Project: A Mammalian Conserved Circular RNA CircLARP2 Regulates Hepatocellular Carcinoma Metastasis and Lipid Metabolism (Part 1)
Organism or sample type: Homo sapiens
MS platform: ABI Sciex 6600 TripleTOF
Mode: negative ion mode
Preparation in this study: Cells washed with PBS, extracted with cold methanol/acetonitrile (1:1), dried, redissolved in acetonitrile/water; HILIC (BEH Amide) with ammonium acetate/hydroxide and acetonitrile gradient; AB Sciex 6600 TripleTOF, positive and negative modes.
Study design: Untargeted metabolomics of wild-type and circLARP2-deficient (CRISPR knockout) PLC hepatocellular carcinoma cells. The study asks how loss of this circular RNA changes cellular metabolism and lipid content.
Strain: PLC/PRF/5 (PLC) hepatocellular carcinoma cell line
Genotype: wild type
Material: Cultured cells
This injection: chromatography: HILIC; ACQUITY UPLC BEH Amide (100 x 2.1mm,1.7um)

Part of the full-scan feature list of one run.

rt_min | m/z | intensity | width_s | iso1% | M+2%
4.75 | 288.049 | 7.9e3 | 3 | - | -
4.75 | 317.094 | 6.4e3 | 2 | - | -
4.75 | 327.063 | 4.0e3 | 3 | - | -
4.75 | 340.124 | 3.1e3 | 7 | - | -
4.75 | 299.069 | 2.1e3 | 6 | - | -
4.75 | 210.039 | 1.8e3 | 6 | - | -
4.75 | 165.991 | 1.7e3 | 3 | - | -
4.75 | 342.141 | 1.5e3 | 3 | - | -
4.75 | 134.049 | 1.1e3 | 5 | - | -
4.76 | 313.138 | 1.9e3 | 4 | - | -
4.76 | 543.025 | 1.7e3 | 2 | - | -
4.76 | 363.104 | 1.3e3 | 5 | - | -
4.76 | 350.066 | 1.1e3 | 3 | - | -
4.76 | 162.069 | 1.1e3 | 5 | - | -
4.77 | 453.991 | 9.5e3 | 4 | - | -
4.77 | 228.064 | 6.8e3 | 4 | - | -
4.77 | 260.038 | 4.5e3 | 5 | - | -
4.77 | 230.049 | 3.7e3 | 3 | - | -
4.77 | 248.019 | 2.7e3 | 5 | - | -
4.77 | 553.967 | 2.4e3 | 4 | - | -
4.77 | 455.993 | 2.4e3 | 3 | - | -
4.77 | 535.998 | 1.5e3 | 4 | - | -
4.77 | 226.010 | 1.2e3 | 5 | - | -
4.78 | 551.971 | 6.6e3 | 3 | - | -
4.78 | 441.973 | 4.6e3 | 3 | - | -
4.78 | 649.947 | 3.3e3 | 5 | - | -
4.78 | 338.968 | 3.2e3 | 7 | - | -
4.78 | 539.951 | 3.1e3 | 4 | - | -
4.78 | 747.927 | 2.8e3 | 3 | - | -
4.78 | 845.902 | 2.1e3 | 5 | - | -
4.78 | 749.923 | 1.7e3 | 4 | - | -
4.78 | 187.003 | 1.2e3 | 6 | - | -
4.80 | 506.886 | 5.1e3 | 7 | - | -
4.80 | 310.931 | 4.1e3 | 4 | - | -
4.80 | 508.886 | 2.0e3 | 6 | - | -
4.80 | 637.934 | 1.8e3 | 6 | - | -
4.80 | 534.924 | 1.8e3 | 3 | - | -
4.80 | 651.947 | 1.7e3 | 4 | - | -
4.80 | 337.976 | 1.5e3 | 5 | - | -
4.80 | 833.883 | 1.5e3 | 5 | - | -
